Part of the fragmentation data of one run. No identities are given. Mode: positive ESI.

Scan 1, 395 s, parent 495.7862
132.100 (999); 250.143 (871); 204.138 (572)
232.132 (118); 251.147 (74); 133.103 (41)

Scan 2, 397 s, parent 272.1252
144.043 (999); 129.101 (272); 111.983 (238)
116.048 (187); 167.061 (176); 120.079 (168)
129.994 (150); 252.233 (108); 107.047 (107)
144.077 (102); 185.070 (74); 145.044 (71)
235.205 (70); 132.046 (69); 98.095 (66)
234.220 (65); 130.084 (59); 130.064 (58)
140.047 (55); 112.982 (54); 105.070 (45)
121.087 (40)

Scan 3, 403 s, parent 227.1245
144.079 (999); 121.065 (973); 119.046 (696)
105.043 (670); 145.930 (658); 130.062 (606)
144.042 (490); 121.100 (438); 165.055 (438)
124.966 (419); 155.061 (393); 100.932 (348)
117.055 (348); 163.014 (316); 114.970 (297)
141.959 (284); 177.914 (284); 189.031 (284)
104.055 (277); 218.103 (277); 130.123 (271)
108.078 (258); 100.108 (251); 109.970 (251)
112.930 (251); 174.003 (251); 109.098 (245)
166.060 (245); 120.054 (239); 131.072 (239)
223.230 (239); 127.052 (232); 154.061 (232)
100.021 (226); 117.934 (226); 181.074 (226)

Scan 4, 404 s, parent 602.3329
229.154 (999); 473.276 (379); 144.079 (272)
245.128 (154); 217.132 (149); 230.158 (118)
161.107 (74); 474.277 (74); 130.064 (56)
173.107 (52); 376.221 (52); 116.068 (41)

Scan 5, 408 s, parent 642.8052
447.166 (999); 230.113 (782); 448.168 (265)
609.338 (165); 365.217 (129); 235.108 (124)
594.327 (118); 429.156 (109); 229.155 (91)
337.223 (84); 213.066 (82); 231.116 (76)
233.093 (73); 449.170 (70); 610.341 (49)
252.134 (47); 244.129 (46); 116.068 (43)

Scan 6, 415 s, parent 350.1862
144.079 (999); 120.079 (400); 162.092 (125)
145.083 (110); 198.148 (107); 121.084 (47)

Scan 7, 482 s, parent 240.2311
240.234 (999); 95.085 (663); 109.099 (408)
120.076 (368); 105.068 (272); 148.972 (224)
183.173 (216); 154.072 (208); 160.914 (204)
143.114 (192); 199.082 (192); 227.074 (192)
128.063 (188); 188.059 (188); 115.935 (180)
168.924 (176); 205.113 (172); 116.950 (160)
98.102 (156); 131.974 (156); 99.058 (152)
207.015 (152); 132.965 (148); 129.957 (144)
121.104 (140); 97.968 (136); 103.055 (136)
130.965 (136); 161.920 (136); 97.096 (132)
170.974 (128); 209.061 (128); 160.950 (124)
164.906 (124); 185.073 (116); 98.046 (112)

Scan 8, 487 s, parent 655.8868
173.128 (999); 148.059 (949); 201.123 (510)
261.145 (500); 348.175 (461); 233.165 (340)
133.084 (284); 177.112 (270); 102.066 (256)
102.053 (235); 136.073 (235); 120.079 (192)
130.048 (187); 146.092 (185); 277.155 (175)
124.080 (172); 360.187 (156); 219.149 (131)
461.271 (125); 314.206 (119); 574.350 (116)
215.138 (112); 378.203 (106); 443.263 (106)
129.089 (99); 199.179 (99); 138.095 (95)
278.154 (95); 475.289 (94); 109.072 (90)
244.128 (89); 409.283 (86); 473.275 (86)
144.078 (83); 390.243 (81); 103.074 (79)

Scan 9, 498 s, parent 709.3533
130.064 (999); 133.085 (720); 709.353 (711)
177.110 (337); 643.818 (303); 644.322 (260)
124.079 (248); 272.174 (180); 644.829 (178)
153.100 (174); 686.835 (171); 687.334 (165)
146.093 (154); 221.139 (150); 131.087 (147)
144.079 (141); 109.074 (140); 101.058 (135)
131.068 (128); 117.089 (126); 170.061 (126)
279.176 (125); 657.349 (125); 705.379 (125)
513.755 (118); 622.830 (112); 160.106 (112)
191.125 (109); 529.320 (104); 375.202 (99)
102.065 (98); 607.295 (98); 168.104 (96)
635.324 (93); 622.319 (90); 148.059 (88)

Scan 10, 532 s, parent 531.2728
133.084 (999); 119.084 (661); 102.066 (478)
124.080 (313); 109.074 (293); 131.086 (260)
177.112 (258); 147.100 (208); 146.093 (182)
129.090 (176); 197.124 (169); 180.106 (148)
235.152 (146); 369.214 (139); 101.057 (138)
116.083 (131); 135.079 (126); 103.075 (119)
153.100 (118); 160.110 (112); 138.096 (102)
120.087 (101); 168.109 (94); 163.101 (90)
191.128 (90); 199.126 (87); 221.138 (87)
182.123 (87); 133.063 (86); 151.082 (82)
190.118 (79); 204.134 (79); 131.107 (76)
113.104 (75); 118.084 (74); 159.096 (73)

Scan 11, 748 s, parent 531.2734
119.084 (999); 141.112 (218); 133.064 (136)
120.087 (85); 263.128 (78); 135.078 (44)

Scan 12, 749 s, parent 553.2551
553.255 (999); 119.084 (524); 120.087 (186)
264.131 (64); 133.063 (54); 135.078 (36)
419.187 (30); 263.127 (24); 134.067 (22)
532.277 (22)

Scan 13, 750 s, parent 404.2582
105.068 (999); 106.072 (200); 203.142 (163)
184.890 (148); 401.285 (118); 281.190 (108)
129.985 (98); 264.977 (90); 309.289 (84)
147.079 (77); 135.001 (69); 140.080 (68)
266.043 (65); 400.312 (65); 249.158 (64)
196.097 (61); 181.157 (59); 205.063 (59)
95.085 (58); 177.129 (58); 112.082 (56)
152.959 (56); 310.235 (56); 185.982 (55)
204.146 (55); 220.175 (55); 297.084 (52)
363.306 (52); 402.422 (52); 155.994 (50)
250.218 (49); 256.827 (49); 267.060 (49)
336.156 (49); 339.282 (49); 107.974 (47)

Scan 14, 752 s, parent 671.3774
141.112 (999); 119.085 (261); 112.085 (228)
323.185 (174); 531.275 (130); 267.123 (92)
142.113 (69); 133.086 (68); 532.277 (67)
545.308 (67); 489.249 (66); 342.770 (56)
177.113 (53); 397.201 (53); 669.335 (52)
471.236 (48); 324.186 (45); 459.282 (43)
313.277 (43); 527.307 (41)

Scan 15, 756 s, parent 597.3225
119.085 (999); 270.280 (583); 271.280 (575)
313.272 (549); 133.084 (382); 579.531 (340)
120.088 (325); 267.076 (299); 415.253 (223)
580.535 (193); 220.154 (166); 246.898 (155)
211.156 (151); 379.208 (151); 119.102 (148)
230.110 (148); 239.230 (144); 168.139 (140)
314.265 (140); 563.751 (140); 594.396 (136)
594.446 (136); 173.078 (132); 547.841 (132)
333.261 (129); 437.148 (129); 151.150 (125)
109.099 (121); 268.264 (121); 593.509 (121)
550.353 (117); 128.950 (114); 153.125 (114)
249.047 (114); 265.967 (114); 583.438 (114)

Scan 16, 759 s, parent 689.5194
354.268 (999); 353.267 (704); 355.271 (636)
359.243 (328); 360.243 (231); 226.952 (186)
359.745 (134); 524.381 (118); 313.272 (103)
524.884 (101); 525.381 (99); 360.742 (97)
239.236 (77); 356.275 (67); 358.241 (55)
525.882 (55); 240.131 (54); 331.284 (50)
526.383 (48); 541.315 (47); 355.198 (44)
361.244 (43); 479.250 (42); 675.392 (42)

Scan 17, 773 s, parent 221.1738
95.084 (999); 107.084 (591); 131.085 (556)
100.074 (467); 137.963 (402); 138.968 (402)
121.098 (396); 118.965 (384); 125.949 (360)
96.934 (355); 109.100 (355); 98.097 (331)
116.973 (307); 137.924 (278); 114.940 (272)
105.042 (266); 97.096 (260); 119.041 (248)
141.938 (230); 165.054 (230); 209.155 (230)
103.052 (225); 120.962 (225); 154.062 (225)
105.070 (219); 109.962 (219); 135.969 (219)
121.069 (213); 209.116 (207); 132.969 (201)
124.942 (195); 127.984 (189); 177.129 (189)
141.969 (171); 113.934 (165); 158.086 (165)

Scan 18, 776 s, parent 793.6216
221.174 (999); 250.176 (578); 226.952 (463)
266.173 (343); 441.294 (315); 320.868 (237)
222.180 (234); 243.940 (211); 184.889 (195)
216.922 (187); 408.302 (159); 249.165 (143)
178.118 (138); 265.961 (135); 379.282 (135)
251.179 (133); 264.931 (130); 388.852 (130)
526.693 (130); 136.073 (125); 447.899 (125)
242.927 (122); 394.819 (122); 614.819 (122)
107.962 (120); 109.075 (120); 295.197 (120)
362.926 (117); 441.379 (117); 140.069 (114)
340.218 (114); 527.806 (114); 441.248 (112)
569.382 (109); 236.161 (107); 247.821 (107)

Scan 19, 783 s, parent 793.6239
221.174 (999); 250.177 (827); 266.172 (297)
408.308 (138); 206.151 (137); 222.179 (130)
220.167 (117); 251.180 (100); 362.303 (97)
164.104 (71); 294.169 (55); 178.119 (52)
136.071 (51); 150.088 (51); 248.162 (49)
122.055 (47)

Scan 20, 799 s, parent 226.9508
144.079 (999); 96.936 (953); 137.963 (837)
159.946 (619); 181.100 (517); 130.063 (477)
141.934 (370); 117.056 (284); 200.971 (284)
118.061 (274); 155.975 (274); 97.941 (249)
191.081 (243); 114.946 (233); 106.063 (223)
183.059 (223); 165.969 (218); 144.954 (208)
95.045 (203); 100.076 (203); 108.961 (198)
126.970 (198); 145.089 (198); 167.060 (198)
127.972 (193); 99.972 (188); 206.086 (188)
207.035 (183); 224.126 (183); 109.008 (177)
143.932 (172); 141.070 (162); 198.091 (162)
105.043 (157); 95.084 (152); 131.945 (152)

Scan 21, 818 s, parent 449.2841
381.297 (999); 382.302 (253); 133.086 (161)
187.975 (146); 169.045 (128); 223.022 (123)
446.367 (123); 445.310 (120); 327.203 (118)
206.104 (110); 329.243 (110); 330.284 (105)
371.218 (105); 224.061 (100); 283.260 (100)
198.032 (97); 341.312 (97); 353.210 (97)
267.117 (92); 185.112 (87); 111.114 (82)
351.199 (82); 119.048 (79); 257.095 (79)
446.338 (79); 381.147 (77); 197.078 (74)
347.372 (74); 129.049 (72); 157.085 (72)
429.417 (72); 446.317 (72); 335.198 (69)
383.875 (69); 447.381 (69); 445.364 (66)

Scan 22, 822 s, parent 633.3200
633.320 (999); 119.084 (655); 120.087 (214)
620.416 (117); 226.949 (114); 612.340 (91)
133.065 (63); 158.963 (51); 129.051 (43)
129.986 (40); 135.079 (36); 462.233 (35)
121.090 (33); 581.318 (33); 601.293 (33)
631.450 (33); 177.108 (32); 111.043 (31)
446.240 (31); 118.988 (31); 133.088 (31)
165.115 (31); 341.302 (31); 499.249 (31)
115.075 (30); 131.016 (30); 141.114 (30)
173.097 (29); 119.014 (29); 200.115 (29)
318.243 (29); 301.908 (27)

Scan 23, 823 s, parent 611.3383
609.340 (999); 119.084 (818); 184.889 (405)
133.086 (360); 283.261 (322); 249.157 (290)
254.116 (282); 129.055 (253); 183.175 (232)
329.231 (226); 416.257 (210); 141.113 (200)
369.216 (189); 330.241 (186); 120.087 (181)
522.191 (181); 611.347 (179); 379.322 (173)
381.296 (168); 411.171 (152); 579.526 (149)
514.191 (141); 107.085 (139); 129.988 (133)
310.305 (133); 135.003 (130); 597.387 (130)
183.965 (128); 252.877 (128); 255.237 (125)
299.252 (125); 341.304 (125); 608.506 (125)
291.230 (120); 144.080 (117); 267.268 (117)

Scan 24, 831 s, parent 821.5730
141.112 (999); 119.084 (494); 112.085 (303)
681.471 (137); 722.498 (125); 142.115 (67)
98.069 (66); 723.499 (60); 682.476 (53)
120.087 (45)

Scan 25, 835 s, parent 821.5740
141.112 (999); 119.084 (563); 112.085 (338)
681.471 (172); 722.497 (139); 682.475 (78)
723.501 (70); 142.115 (70); 98.069 (64)
120.087 (52); 679.455 (42)

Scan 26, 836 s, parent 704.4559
704.457 (999); 119.084 (483); 120.087 (215)
226.951 (90); 135.079 (40); 683.480 (36)
121.091 (24); 129.053 (22); 430.914 (20)

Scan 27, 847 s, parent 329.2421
329.241 (999); 326.375 (285); 149.059 (232)
327.382 (229); 212.128 (226); 187.167 (216)
95.083 (202); 97.063 (202); 97.098 (189)
175.144 (186); 191.029 (183); 135.115 (179)
282.281 (143); 115.073 (136); 137.131 (136)
267.276 (136); 327.253 (136); 326.313 (129)
215.199 (123); 159.139 (120); 180.983 (120)
289.138 (120); 184.172 (116); 193.120 (116)
216.203 (116); 277.175 (116); 184.132 (113)
220.881 (113); 125.100 (110); 234.153 (110)
98.068 (106); 98.982 (106); 107.085 (106)
117.089 (103); 186.222 (103); 151.147 (100)

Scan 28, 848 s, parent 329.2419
329.242 (999); 326.376 (470); 285.277 (275)
103.072 (183); 95.084 (174); 184.128 (165)
105.068 (162); 149.057 (156); 104.080 (150)
129.986 (144); 123.126 (137); 157.139 (137)
128.952 (131); 160.139 (125); 284.296 (122)
327.344 (119); 191.029 (116); 166.097 (113)
112.083 (110); 144.082 (110); 173.158 (110)
150.135 (107); 294.242 (107); 315.103 (107)
178.122 (104); 208.120 (104); 301.226 (104)
184.148 (101); 233.866 (101); 196.864 (95)
126.098 (92); 135.117 (92); 186.221 (92)
310.306 (92); 110.103 (89); 135.001 (89)

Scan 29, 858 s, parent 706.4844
226.951 (999); 133.085 (593); 369.214 (574)
706.488 (452); 703.508 (389); 362.926 (373)
703.456 (327); 177.113 (283); 430.914 (273)
704.005 (212); 704.513 (197); 166.091 (194)
370.215 (193); 144.075 (171); 221.139 (156)
704.461 (152); 265.964 (125); 117.090 (123)
694.998 (122); 232.132 (121); 336.253 (110)
341.341 (101); 158.965 (98); 563.501 (93)
498.899 (89); 243.150 (88); 697.474 (84)
297.314 (83); 141.160 (82); 276.155 (82)
265.166 (81); 205.105 (77); 228.957 (74)
642.422 (74); 294.939 (71); 702.534 (70)

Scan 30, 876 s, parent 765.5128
141.112 (999); 119.084 (411); 112.085 (294)
666.436 (155); 625.409 (110); 226.951 (74)
142.114 (67); 667.441 (65); 98.069 (47)
626.414 (44)

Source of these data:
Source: Xenorhabdus
MS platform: impact
Preparation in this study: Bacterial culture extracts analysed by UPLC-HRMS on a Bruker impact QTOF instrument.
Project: Xenorhabdus Photorhabdus GoetheUni
